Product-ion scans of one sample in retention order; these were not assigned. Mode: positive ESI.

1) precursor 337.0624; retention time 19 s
132.003 11
138.053 5
146.019 4
160.035 3
164.030 2
175.046 6
178.009 4
203.077 11
204.025 22
217.056 6
221.053 2
221.087 5
233.051 5
235.067 1
247.067 6
261.046 3
279.057 16
337.062 100

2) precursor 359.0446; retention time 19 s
132.003 5
134.019 3
138.053 3
146.019 2
199.991 13
204.025 9
226.007 3
255.033 6
257.049 7
261.046 3
269.049 46
271.064 2
281.032 2
287.059 15
301.039 11
315.054 4
339.038 6
359.044 100

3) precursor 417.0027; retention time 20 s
132.004 1
132.987 7
154.969 2
164.931 1
199.991 19
200.975 1
218.988 2
226.007 1
236.998 16
255.033 7
269.049 4
309.042 2
323.021 8
335.022 1
337.036 6
353.033 2
359.044 8
381.026 100

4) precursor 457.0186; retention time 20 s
138.053 2
164.921 2
199.990 5
203.076 4
204.025 8
216.956 2
217.057 2
221.088 2
247.067 2
255.033 2
257.049 3
269.049 18
279.057 5
287.059 6
295.022 3
301.039 4
337.062 66
359.044 100

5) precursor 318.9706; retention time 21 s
80.949 62
100.077 2
135.003 13
138.907 20
154.970 5
164.931 4
187.788 2
191.040 3
198.917 2
200.975 3
203.015 9
203.053 100
212.973 6
238.952 3
261.046 2
280.962 5
283.028 19
301.004 2

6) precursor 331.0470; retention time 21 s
125.108 9
164.024 9
172.028 9
181.065 12
199.076 20
200.023 6
201.055 8
203.053 6
210.990 6
217.087 7
225.055 66
231.066 8
243.066 61
261.076 14
269.045 37
287.055 100
305.066 37
331.046 62

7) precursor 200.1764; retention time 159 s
88.969 23
90.948 5
90.977 11
105.070 2
107.951 9
114.972 5
117.935 2
125.961 12
128.951 100
135.946 35
146.962 56
153.956 22
154.087 2
158.961 36
176.969 4
176.983 25
181.986 3
194.992 6

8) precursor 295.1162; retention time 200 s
79.055 1
81.071 1
83.086 2
90.977 88
95.086 2
97.102 2
109.102 1
111.006 1
119.086 1
137.096 2
158.964 45
207.099 13
226.952 7
245.226 3
249.110 3
277.105 2
277.216 2
295.116 100

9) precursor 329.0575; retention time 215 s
91.055 13
140.069 1
208.884 2
224.093 1
226.893 1
246.009 1
255.119 1
264.873 2
288.031 67
289.016 1
304.025 3
306.041 100
317.149 1
329.057 7

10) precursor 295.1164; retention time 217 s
77.872 1
77.876 1
81.071 1
90.977 87
95.086 1
97.102 2
107.086 2
109.102 1
111.006 2
147.117 1
158.964 41
164.920 1
207.099 9
226.952 8
245.226 2
249.111 4
277.218 3
295.116 100

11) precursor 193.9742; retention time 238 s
76.040 12
91.055 17
98.061 15
108.962 14
111.969 35
129.980 13
130.017 19
135.044 27
141.971 17
151.012 14
152.948 16
153.028 80
153.041 46
169.022 23
170.959 18
170.974 23
171.038 100
181.035 14

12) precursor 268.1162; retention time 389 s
77.873 2
90.977 100
92.011 7
97.063 3
108.043 5
136.062 16
140.049 5
149.054 3
153.052 52
154.060 23
158.964 29
164.086 5
172.083 4
226.953 3
250.178 4
268.115 6

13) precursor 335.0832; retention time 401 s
236.014 2
253.017 97
254.025 52
271.028 5
272.035 1
294.043 2
308.072 46
335.083 100

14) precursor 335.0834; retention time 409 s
77.873 2
162.163 2
236.015 18
253.017 100
254.025 57
271.122 5
299.202 3
323.970 2
335.083 29

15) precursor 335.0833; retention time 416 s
77.877 3
93.885 2
100.900 2
112.937 2
119.086 2
193.892 2
236.014 19
253.017 100
254.025 66
267.098 3
271.028 2
271.124 3
335.083 30

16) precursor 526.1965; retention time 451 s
88.066 2
91.922 2
99.045 17
151.976 2
159.188 2
214.163 2
384.169 4
390.234 6
438.181 5
454.175 29
482.206 13
526.196 100

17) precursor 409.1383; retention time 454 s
87.045 3
171.872 1
273.144 40
279.111 3
323.101 73
327.135 3
349.116 3
363.722 1
409.138 100

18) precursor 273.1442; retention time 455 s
90.977 6
102.003 3
172.839 4
200.925 3
255.251 11
259.305 3
273.143 100

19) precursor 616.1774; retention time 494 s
118.888 2
177.836 2
461.839 3
498.150 10
557.164 52
616.178 100

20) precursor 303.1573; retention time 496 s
81.071 1
90.977 39
95.087 1
97.102 1
187.149 1
220.935 10
242.011 1
260.004 1
262.143 1
303.157 100

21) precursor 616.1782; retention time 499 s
91.921 1
119.909 1
120.037 1
440.155 1
498.151 11
531.994 1
543.145 1
557.164 47
616.178 100

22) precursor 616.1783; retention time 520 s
94.864 3
119.096 3
210.052 3
210.072 3
269.890 3
411.212 3
443.486 3
498.151 12
557.164 50
616.178 100

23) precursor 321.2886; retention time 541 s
117.967 2
209.005 2
232.233 2
303.142 5
303.230 3
321.288 100

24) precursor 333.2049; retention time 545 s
91.922 2
99.063 2
135.003 14
164.982 2
181.070 3
236.965 3
315.194 10
323.363 3
333.204 100

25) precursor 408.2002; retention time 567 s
90.977 9
123.042 62
144.023 12
151.037 14
151.073 100
152.852 4
179.068 5
180.076 13
184.071 5
208.108 25
236.139 9
237.883 6
280.129 11
340.195 33
367.140 5

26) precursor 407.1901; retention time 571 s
133.177 2
135.004 5
200.131 2
212.027 2
229.277 2
261.108 3
330.012 10
339.191 100
353.249 3
365.147 8
366.139 33
366.210 4
389.268 3
407.195 45

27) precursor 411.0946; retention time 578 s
81.070 1
155.011 1
191.127 1
191.155 12
192.158 12
209.136 1
235.145 3
236.128 2
236.148 4
237.132 3
263.139 3
264.142 4
281.150 3
282.154 4
319.200 1
320.205 2
343.224 2
411.094 100

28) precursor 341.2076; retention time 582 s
95.086 2
109.102 2
166.087 1
188.235 1
310.311 35
316.736 1
324.327 17
341.207 100

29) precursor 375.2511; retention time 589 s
77.870 2
90.977 5
109.102 3
125.096 2
245.307 2
334.245 14
365.439 2
375.250 100

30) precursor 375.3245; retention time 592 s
90.977 100
97.102 42
109.102 56
173.118 73
229.994 26
357.279 49

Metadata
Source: Mus musculus
Mass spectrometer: Q Exactive
Study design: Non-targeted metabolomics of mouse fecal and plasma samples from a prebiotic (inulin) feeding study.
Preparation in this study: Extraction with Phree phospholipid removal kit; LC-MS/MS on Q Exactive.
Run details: treatment: inulin prebiotic; material: plasma; extract: Phree phospholipid removal kit
Title: Plasma and Fecal Samples
MassIVE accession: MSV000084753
